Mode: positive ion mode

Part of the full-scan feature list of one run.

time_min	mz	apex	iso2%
15.34	524.521	3.7e1	-
15.34	604.597	3.3e1	-
15.34	660.650	2.7e1	-
15.34	498.499	2.4e1	-
15.34	666.704	1.9e1	-
15.35	578.573	3.7e1	-
15.35	622.632	2.8e1	-
15.35	537.518	2.4e1	-
15.35	646.633	2.3e1	-
15.35	530.485	1.1e1	-
15.36	115.967	4.9e1	-
15.36	526.537	4.1e1	-
15.36	512.525	2.6e1	-
15.36	600.558	2.0e1	-
15.36	652.687	1.6e1	-
15.36	700.697	1.3e1	-
15.36	185.997	1.2e1	-
15.36	136.029	1.2e1	-
15.36	511.518	1.1e1	-
15.36	302.902	1.0e1	-
15.36	201.984	9.1e0	-
15.37	590.575	3.6e1	-
15.37	618.605	2.9e1	-
15.37	256.923	2.2e1	-
15.37	675.669	1.4e1	-
15.37	708.725	1.2e1	-
15.37	495.480	1.2e1	-
15.37	458.828	1.1e1	-
15.37	580.590	3.4e1	-
15.37	610.624	3.2e1	-
15.37	484.485	2.7e1	-
15.37	338.356	2.6e1	-
15.37	565.555	2.1e1	-
15.37	506.482	1.6e1	-
15.37	573.532	1.6e1	-
15.37	680.694	1.5e1	-
15.38	520.495	2.9e1	-
15.38	567.586	2.5e1	-
15.38	581.601	1.9e1	-
15.38	110.521	1.2e1	-
15.39	540.558	3.8e1	-
15.39	568.583	3.5e1	-
15.39	602.579	2.8e1	-
15.39	537.526	2.8e1	-
15.39	591.570	2.0e1	-
15.39	480.467	1.7e1	-
15.39	383.292	1.4e1	-
15.39	102.131	1.2e1	-
15.39	561.534	1.2e1	-
15.40	507.279	3.6e1	-
15.40	158.973	3.1e1	-
15.40	638.664	2.1e1	-
15.41	550.535	4.5e1	-
15.41	245.890	3.5e1	-
15.41	567.571	3.3e1	-
15.41	593.593	2.9e1	-
15.41	588.551	2.7e1	-
15.41	609.620	2.7e1	-
15.41	465.272	2.3e1	-
15.42	286.913	1.7e1	-
15.42	137.964	1.6e1	-
15.42	103.957	1.4e1	-
15.42	187.985	1.1e1	-
15.42	246.882	1.0e1	-
15.42	223.994	4.5e1	-
15.42	605.583	2.5e1	-
15.42	525.527	2.3e1	-
15.42	597.629	1.7e1	-
15.42	509.499	1.6e1	-
15.42	527.546	1.4e1	-
15.43	620.621	4.7e1	-
15.43	624.646	3.3e1	-
15.43	447.247	2.1e1	-
15.43	674.666	2.1e1	-
15.43	686.652	1.7e1	-
15.43	125.977	1.5e1	-
15.43	928.263	1.5e1	-
15.43	663.472	1.2e1	-
15.43	516.443	1.2e1	-
15.43	703.704	1.2e1	-
15.44	606.600	4.1e1	-
15.44	634.634	3.9e1	-
15.44	577.555	3.1e1	-
15.44	614.564	2.8e1	-
15.44	589.560	2.7e1	-
15.44	658.635	2.3e1	-
15.44	492.464	2.2e1	-
15.44	182.194	2.0e1	-
15.44	470.474	1.9e1	-
15.44	357.266	1.6e1	-
15.44	687.670	1.0e1	-
15.45	548.525	3.9e1	-
15.45	520.501	2.9e1	-
15.45	593.581	2.2e1	-
15.45	482.474	1.9e1	-
15.45	101.968	1.7e1	-
15.45	167.996	1.4e1	-
15.45	302.909	1.3e1	-
15.46	578.574	4.6e1	-
15.46	522.507	4.1e1	-
15.46	245.884	3.8e1	-
15.46	138.983	3.2e1	-
15.46	539.544	2.4e1	-
15.46	677.692	1.6e1	-
15.46	613.545	1.2e1	-
15.46	178.996	1.0e1	-
15.46	484.406	9.2e0	-
15.47	165.997	3.1e1	-
15.47	103.962	2.1e1	-
15.47	313.911	2.0e1	-
15.47	607.613	1.8e1	-
15.47	497.495	1.4e1	-
15.47	217.111	9.1e0	-
15.48	508.498	3.3e1	-
15.48	648.646	3.2e1	-
15.48	662.671	3.1e1	-
15.48	652.666	2.2e1	-
15.48	581.588	2.2e1	-
15.48	518.482	1.9e1	-
15.48	535.511	1.9e1	-
15.48	484.498	1.9e1	-
15.48	927.278	1.7e1	-
15.48	313.283	3.7e1	-
15.48	534.509	3.0e1	-
15.48	241.892	2.7e1	-
15.48	146.984	2.1e1	-
15.48	521.497	1.9e1	-
15.48	547.513	1.8e1	-
15.48	654.600	1.5e1	-
15.48	456.460	1.5e1	-
15.48	599.522	1.2e1	-
15.49	623.642	3.0e1	-
15.49	631.605	2.0e1	-
15.49	647.634	1.7e1	-
15.50	567.576	3.0e1	-
15.50	605.592	2.6e1	-
15.50	480.452	2.0e1	-
15.50	690.704	1.9e1	-
15.50	765.465	1.8e1	-
15.50	679.687	1.5e1	-
15.50	183.969	1.5e1	-
15.51	630.613	3.0e1	-
15.51	525.518	2.8e1	-
15.51	556.590	2.4e1	-
15.51	587.537	2.1e1	-
15.51	584.619	1.8e1	-
15.51	706.708	1.4e1	-
15.51	724.701	1.0e1	-
15.51	658.521	1.0e1	-
15.52	588.559	3.6e1	-
15.52	498.509	2.7e1	-
15.52	670.624	2.0e1	-
15.52	505.265	1.9e1	-
15.52	661.643	1.9e1	-
15.52	537.522	1.8e1	-
15.52	156.994	1.8e1	-
15.52	492.454	1.5e1	-
15.52	528.424	1.3e1	-
15.52	507.475	1.3e1	-
15.53	540.550	4.4e1	-
15.53	648.657	4.1e1	-
15.53	245.881	3.0e1	-
15.53	546.499	2.6e1	-
15.53	558.507	2.3e1	-
15.53	286.915	1.9e1	-
15.53	102.129	1.4e1	-
15.53	167.991	1.3e1	-
15.53	604.586	3.9e1	-
15.53	618.595	3.8e1	-
15.53	510.509	3.6e1	-
15.53	603.574	2.5e1	-
15.53	678.682	2.1e1	-
15.53	112.087	1.7e1	-
15.53	665.665	1.6e1	-
15.53	530.458	1.2e1	-
15.53	712.663	1.0e1	-
15.54	548.532	4.3e1	-
15.54	142.993	2.8e1	-
15.54	542.566	2.5e1	-
15.54	688.683	2.4e1	-
15.54	642.611	1.9e1	-
15.54	544.500	1.8e1	-
15.54	647.626	1.6e1	-
15.54	928.271	1.5e1	-
15.54	513.524	1.2e1	-
15.54	113.522	1.2e1	-
15.54	626.561	1.0e1	-
15.55	523.503	2.0e1	-
15.55	497.486	1.5e1	-
15.55	545.475	1.4e1	-
15.55	495.464	1.2e1	-
15.56	616.591	2.7e1	-
15.56	525.531	2.5e1	-
15.56	617.607	1.8e1	-
15.56	639.659	1.4e1	-
15.56	105.959	1.0e1	-
15.56	102.509	1.0e1	-
15.57	608.612	4.2e1	-
15.57	508.494	3.6e1	-
15.57	589.563	2.5e1	-
15.57	625.659	1.9e1	-
15.57	478.449	1.4e1	-
15.57	541.210	1.4e1	-
15.57	557.487	1.0e1	-
15.57	109.522	1.0e1	-
15.58	560.528	3.8e1	-
15.58	623.627	1.8e1	-
15.58	401.297	1.6e1	-
15.58	714.679	1.5e1	-
15.58	302.903	1.1e1	-
15.58	712.676	1.1e1	-
15.59	482.483	2.4e1	-
15.59	100.963	1.8e1	-
15.59	101.968	1.1e1	-
15.59	715.702	9.1e0	-
15.59	582.606	3.5e1	-
15.59	568.590	3.4e1	-
15.59	549.531	2.2e1	-
15.59	541.214	1.2e1	-
15.59	454.456	9.5e0	-
15.60	608.623	4.6e1	-
15.60	588.561	3.3e1	-
15.60	656.620	2.4e1	-
15.60	103.960	2.0e1	-
15.60	137.966	1.1e1	-
15.60	765.465	1.0e1	-
15.61	560.521	3.7e1	-
15.61	638.659	3.4e1	-
15.61	660.650	3.4e1	-
15.61	674.668	2.3e1	-
15.61	688.671	2.1e1	-
15.61	429.415	1.8e1	-
15.61	570.599	1.8e1	-
15.61	494.825	1.7e1	-
15.61	244.893	1.6e1	-
15.61	147.937	1.3e1	-
15.62	223.992	4.8e1	-
15.62	593.586	3.2e1	-
15.62	537.536	2.6e1	-
15.62	617.429	2.1e1	-
15.62	657.609	1.3e1	-
15.63	590.574	4.6e1	-
15.63	634.638	4.4e1	-
15.63	632.626	4.2e1	-
15.63	579.577	3.1e1	-
15.63	535.508	2.2e1	-
15.63	113.971	2.2e1	-
15.63	484.406	2.1e1	-
15.63	509.491	1.7e1	-
15.63	547.509	1.6e1	-
15.63	514.540	1.5e1	-
15.63	465.271	1.5e1	-
15.63	658.504	1.0e1	-
15.64	648.648	4.4e1	-
15.64	548.519	4.1e1	-
15.64	539.545	3.1e1	-
15.64	642.613	2.5e1	-
15.64	715.212	2.2e1	-
15.64	686.668	1.9e1	-
15.64	622.622	4.8e1	-
15.64	644.615	3.3e1	-
15.64	510.502	3.2e1	-
15.64	619.604	2.3e1	-
15.64	241.896	2.3e1	-
15.64	453.791	2.1e1	-
15.64	680.691	1.9e1	-
15.64	109.522	1.3e1	-
15.64	702.692	1.3e1	-
15.64	545.482	1.3e1	-
15.64	113.520	1.0e1	-
15.65	664.683	3.4e1	-
15.65	553.555	2.9e1	-
15.65	520.495	2.6e1	-
15.65	561.520	2.3e1	-
15.65	586.536	2.1e1	-
15.65	687.688	1.0e1	-
15.66	538.545	4.9e1	-
15.66	600.538	3.1e1	-
15.66	165.996	3.0e1	-
15.66	142.997	2.6e1	-
15.66	927.247	2.2e1	-
15.66	182.197	2.0e1	-
15.66	528.564	1.8e1	-
15.66	632.438	1.1e1	-
15.67	565.561	3.5e1	-
15.67	672.650	2.7e1	-
15.67	677.674	2.0e1	-
15.67	527.535	1.8e1	-
15.67	758.585	1.7e1	-
15.67	533.495	1.3e1	-
15.68	574.537	3.7e1	-
15.68	245.888	2.9e1	-
15.68	581.586	2.8e1	-
15.68	670.645	2.1e1	-
15.68	598.636	2.0e1	-
15.68	659.624	1.9e1	-
15.68	286.906	1.5e1	-
15.68	313.913	1.4e1	-
15.68	715.707	1.2e1	-
15.68	102.509	9.1e0	-
15.69	223.995	3.9e1	-
15.69	586.543	2.9e1	-
15.69	626.574	2.3e1	-
15.69	544.497	1.8e1	-
15.69	300.898	1.1e1	-
15.69	573.519	9.1e0	-
15.70	522.506	3.7e1	-
15.70	508.488	3.3e1	-
15.70	589.550	3.0e1	-
15.70	145.963	2.9e1	-
15.70	494.480	2.4e1	-
15.70	690.710	1.9e1	-
15.70	643.618	1.7e1	-
15.70	480.464	1.7e1	-
15.70	673.668	1.2e1	-
15.70	708.523	1.2e1	-
15.70	163.994	1.1e1	-
15.70	510.507	3.7e1	-
15.70	633.627	3.3e1	-
15.70	484.397	2.0e1	-
15.70	492.468	1.3e1	-
15.71	634.627	4.1e1	-
15.71	610.631	3.8e1	-
15.71	532.489	2.1e1	-
15.71	570.490	1.8e1	-
15.71	513.527	1.7e1	-
15.71	100.966	1.4e1	-
15.71	543.562	1.0e1	-
15.72	618.601	4.8e1	-
15.72	579.572	3.7e1	-
15.72	546.509	3.4e1	-
15.72	567.563	3.0e1	-
15.72	514.536	1.7e1	-
15.72	573.531	1.7e1	-
15.72	509.504	1.6e1	-
15.73	616.581	3.7e1	-
15.73	651.667	2.1e1	-
15.73	631.601	1.8e1	-
15.74	571.485	2.3e1	-
15.74	841.512	1.8e1	-
15.74	599.535	1.6e1	-
15.74	684.653	1.6e1	-
15.74	112.089	1.5e1	-
15.74	736.688	1.2e1	-
15.75	937.599	3.0e1	-
15.75	644.626	2.9e1	-
15.75	700.678	2.8e1	-
15.75	628.588	2.3e1	-
15.75	494.476	2.2e1	-
15.75	663.659	2.1e1	-
15.75	482.473	2.1e1	-
15.75	932.643	1.8e1	-
15.75	625.655	1.6e1	-
15.75	217.112	9.6e0	-
15.76	540.552	4.9e1	-
15.76	357.264	2.5e1	-
15.76	559.490	1.7e1	-
15.76	505.449	1.6e1	-
15.77	574.548	3.3e1	-
15.77	678.676	3.2e1	-
15.77	145.958	3.1e1	-
15.77	569.593	3.1e1	-
15.77	591.571	3.0e1	-
15.77	670.627	2.6e1	-
15.77	637.397	1.9e1	-
15.77	702.697	1.7e1	-
15.77	514.526	1.4e1	-
15.77	639.682	1.2e1	-
15.78	512.522	3.5e1	-
15.78	575.534	3.2e1	-
15.78	115.967	3.0e1	-
15.78	537.524	3.0e1	-
15.78	522.499	2.9e1	-
15.78	142.994	2.4e1	-
15.78	927.233	1.9e1	-
15.78	109.522	9.1e0	-
15.79	634.623	4.4e1	-
15.79	551.541	3.5e1	-
15.79	579.565	3.5e1	-
15.79	567.580	3.5e1	-
15.79	339.348	2.7e1	-
15.79	621.623	2.7e1	-
15.79	357.270	2.3e1	-
15.79	682.642	1.9e1	-
15.79	523.499	1.8e1	-
15.79	938.599	1.5e1	-
15.80	630.606	4.4e1	-
15.80	588.554	4.0e1	-
15.80	607.598	3.2e1	-
15.80	676.668	3.1e1	-
15.80	563.543	2.7e1	-
15.80	549.529	2.6e1	-
15.80	589.550	2.5e1	-
15.80	456.461	1.0e1	-
15.80	102.092	1.0e1	-
15.81	146.986	3.2e1	-
15.81	549.520	2.5e1	-
15.81	354.201	1.9e1	-
15.81	352.198	1.7e1	-
15.81	559.496	1.6e1	-
